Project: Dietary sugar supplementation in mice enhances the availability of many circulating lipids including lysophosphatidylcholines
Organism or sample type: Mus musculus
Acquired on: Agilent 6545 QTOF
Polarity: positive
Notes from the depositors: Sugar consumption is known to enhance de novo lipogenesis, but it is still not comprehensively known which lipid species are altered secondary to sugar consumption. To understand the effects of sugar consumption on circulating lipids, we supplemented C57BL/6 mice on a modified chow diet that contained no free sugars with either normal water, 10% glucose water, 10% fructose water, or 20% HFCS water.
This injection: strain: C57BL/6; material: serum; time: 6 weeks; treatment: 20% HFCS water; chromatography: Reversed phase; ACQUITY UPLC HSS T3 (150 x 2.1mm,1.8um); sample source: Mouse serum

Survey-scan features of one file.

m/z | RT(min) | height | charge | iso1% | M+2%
819.3 | 12.36 | 3.8e2 | - | - | -
728.6 | 12.36 | 3.5e2 | - | - | -
1258.6 | 12.37 | 8.4e2 | 1 | 72 | -
750.5 | 12.37 | 7.6e2 | 1 | 50 | -
1241.6 | 12.37 | 5.6e2 | 1 | 70 | -
680.4 | 12.38 | 7.1e2 | - | - | -
565.2 | 12.38 | 6.8e2 | - | - | -
902.6 | 12.38 | 6.5e2 | - | - | -
841.2 | 12.38 | 4.0e2 | - | - | -
290.3 | 12.39 | 7.2e2 | - | - | -
1279.6 | 12.39 | 5.3e2 | 1 | 59 | -
696.4 | 12.39 | 3.4e2 | - | - | -
616.5 | 12.39 | 3.4e2 | - | - | -
679.4 | 12.40 | 8.1e2 | - | - | -
640.5 | 12.46 | 7.6e2 | - | - | -
733.6 | 12.50 | 3.8e2 | - | - | -
434.8 | 12.50 | 3.4e2 | - | - | -
684.6 | 12.52 | 3.1e2 | - | - | -
660.5 | 12.53 | 3.0e2 | - | - | -
760.5 | 12.55 | 3.3e2 | - | - | -
892.5 | 12.55 | 2.9e2 | - | - | -
660.8 | 12.60 | 6.3e2 | - | - | -
880.7 | 12.60 | 3.2e2 | - | - | -
836.8 | 12.61 | 3.9e2 | - | - | -
484.4 | 12.61 | 3.0e2 | - | - | -
792.8 | 12.62 | 4.2e2 | - | - | -
385.2 | 12.63 | 7.4e2 | - | - | -
596.5 | 12.65 | 7.4e2 | - | - | -
712.5 | 12.65 | 6.6e2 | - | - | -
421.3 | 12.65 | 5.2e2 | - | - | -
716.4 | 12.65 | 3.4e2 | - | - | -
593.6 | 12.66 | 4.9e2 | - | - | -
647.4 | 12.66 | 3.0e2 | - | - | -
1094.9 | 12.67 | 6.4e2 | - | - | -
435.3 | 12.68 | 1.1e3 | - | - | -
642.4 | 12.68 | 7.2e2 | 1 | 48 | -
615.6 | 12.68 | 5.7e2 | 1 | 61 | -
356.4 | 12.68 | 3.5e2 | - | - | -
748.8 | 12.68 | 3.0e2 | - | - | -
1012.7 | 12.68 | 2.9e2 | - | - | -
593.6 | 12.69 | 7.5e2 | - | - | -
412.9 | 12.69 | 5.0e2 | - | - | -
632.8 | 12.69 | 4.3e2 | - | - | -
858.7 | 12.69 | 3.6e2 | - | - | -
880.7 | 12.69 | 2.9e2 | - | - | -
645.6 | 12.70 | 1.2e3 | 1 | 50 | -
623.6 | 12.70 | 7.6e2 | 1 | 56 | -
1094.7 | 12.70 | 6.9e2 | - | - | -
434.8 | 12.70 | 5.9e2 | - | - | -
350.3 | 12.70 | 4.4e2 | - | - | -
281.3 | 12.70 | 4.2e2 | - | - | -
323.2 | 12.70 | 4.2e2 | - | - | -
640.5 | 12.70 | 3.5e2 | - | - | -
256.3 | 12.70 | 1.7e3 | - | - | -
440.9 | 12.70 | 1.6e3 | - | - | -
280.3 | 12.70 | 1.2e3 | - | - | -
307.3 | 12.70 | 8.0e2 | - | - | -
408.3 | 12.70 | 7.8e2 | - | - | -
638.8 | 12.70 | 7.3e2 | - | - | -
236.9 | 12.70 | 7.2e2 | - | - | -
1095.2 | 12.70 | 6.7e2 | - | - | -
814.8 | 12.70 | 4.8e2 | - | - | -
456.8 | 12.70 | 4.7e2 | - | - | -
266.2 | 12.70 | 4.2e2 | - | - | -
436.4 | 12.70 | 3.8e2 | - | - | -
760.5 | 12.70 | 3.6e2 | - | - | -
704.5 | 12.70 | 2.9e2 | - | - | -
329.2 | 12.71 | 9.2e2 | - | - | -
302.2 | 12.71 | 7.1e2 | - | - | -
792.8 | 12.71 | 6.7e2 | - | - | -
276.3 | 12.71 | 5.9e2 | - | - | -
214.9 | 12.71 | 5.5e2 | - | - | -
550.9 | 12.71 | 4.3e2 | - | - | -
990.7 | 12.71 | 4.2e2 | - | - | -
621.3 | 12.71 | 3.7e2 | - | - | -
285.3 | 12.71 | 3.2e2 | - | - | -
224.9 | 12.72 | 4.6e2 | - | - | -
610.8 | 12.72 | 4.5e2 | - | - | -
594.8 | 12.73 | 1.1e3 | - | - | -
770.8 | 12.73 | 5.9e2 | - | - | -
654.8 | 12.73 | 3.0e2 | - | - | -
671.6 | 12.74 | 6.3e2 | - | - | -
1095.4 | 12.74 | 4.7e2 | - | - | -
641.6 | 12.75 | 4.5e2 | - | - | -
484.4 | 12.75 | 3.8e2 | - | - | -
376.3 | 12.76 | 1.6e3 | - | - | -
649.7 | 12.76 | 1.4e3 | 1 | 60 | -
594.8 | 12.78 | 8.0e2 | - | - | -
617.6 | 12.78 | 4.2e2 | - | - | -
572.4 | 12.78 | 3.7e2 | - | - | -
163.1 | 12.78 | 3.6e2 | - | - | -
440.4 | 12.79 | 2.5e2 | - | - | -
552.5 | 12.80 | 5.1e2 | - | - | -
265.3 | 12.80 | 4.5e2 | - | - | -
377.3 | 12.81 | 5.0e2 | - | - | -
209.2 | 12.81 | 4.5e2 | - | - | -
191.2 | 12.81 | 4.5e2 | - | - | -
536.4 | 12.81 | 4.4e2 | - | - | -
323.3 | 12.81 | 3.2e2 | - | - | -
296.3 | 12.82 | 1.7e3 | - | - | -
